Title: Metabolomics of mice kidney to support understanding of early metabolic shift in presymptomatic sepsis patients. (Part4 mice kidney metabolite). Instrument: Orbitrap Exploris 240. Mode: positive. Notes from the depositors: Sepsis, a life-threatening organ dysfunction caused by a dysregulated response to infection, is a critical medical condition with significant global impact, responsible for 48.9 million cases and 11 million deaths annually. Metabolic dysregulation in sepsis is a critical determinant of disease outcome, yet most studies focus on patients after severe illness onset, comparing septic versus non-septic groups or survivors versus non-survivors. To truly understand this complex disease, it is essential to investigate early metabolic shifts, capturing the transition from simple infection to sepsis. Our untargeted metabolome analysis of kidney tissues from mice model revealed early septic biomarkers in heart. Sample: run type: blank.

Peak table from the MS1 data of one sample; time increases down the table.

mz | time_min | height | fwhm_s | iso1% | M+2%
139.112 | 7.22 | 1.2e5 | 12 | - | -
255.122 | 7.22 | 9.1e4 | 6 | - | -
121.049 | 7.23 | 4.9e5 | 3 | - | -
246.206 | 7.23 | 2.5e5 | 3 | - | -
181.122 | 7.23 | 1.9e5 | 16 | - | -
235.154 | 7.23 | 1.8e5 | 4 | - | -
131.107 | 7.23 | 1.6e5 | 3 | - | -
130.963 | 7.23 | 1.0e5 | 93 | - | -
257.137 | 7.23 | 8.9e4 | 4 | - | -
163.112 | 7.23 | 8.8e4 | 5 | - | -
127.015 | 7.25 | 4.4e5 | 3 | - | -
101.060 | 7.25 | 4.2e5 | 5 | - | -
116.986 | 7.25 | 1.5e5 | 75 | - | -
336.165 | 7.26 | 4.4e5 | 3 | - | -
776.148 | 7.27 | 3.6e5 | 9 | - | -
201.089 | 7.27 | 3.6e5 | 3 | - | -
133.065 | 7.27 | 2.8e5 | 3 | - | -
142.123 | 7.27 | 2.7e5 | 3 | - | -
193.122 | 7.27 | 2.4e5 | 3 | - | -
187.126 | 7.27 | 1.6e5 | 202 | - | -
203.128 | 7.28 | 5.0e5 | 3 | - | -
189.112 | 7.28 | 5.0e5 | 3 | - | -
133.101 | 7.28 | 4.8e5 | 3 | - | -
171.102 | 7.28 | 4.7e5 | 3 | - | -
183.102 | 7.28 | 4.2e5 | 21 | - | -
93.070 | 7.28 | 3.6e5 | 3 | - | -
737.492 | 7.28 | 3.5e5 | 4 | - | -
200.128 | 7.28 | 1.5e5 | 3 | - | -
128.071 | 7.28 | 1.3e5 | 76 | - | -
284.295 | 7.28 | 1.1e5 | 6 | - | -
776.200 | 7.29 | 4.4e5 | 4 | - | -
225.043 | 7.29 | 4.2e5 | 3 | - | -
123.117 | 7.29 | 3.2e5 | 22 | - | -
819.095 | 7.29 | 2.2e5 | 7 | 182 | -
867.456 | 7.29 | 1.9e5 | 4 | - | -
867.635 | 7.29 | 1.6e5 | 4 | - | -
194.117 | 7.29 | 1.5e5 | 7 | - | -
819.323 | 7.30 | 3.7e5 | 5 | - | -
776.306 | 7.30 | 3.0e5 | 4 | - | -
776.359 | 7.30 | 2.9e5 | 5 | - | -
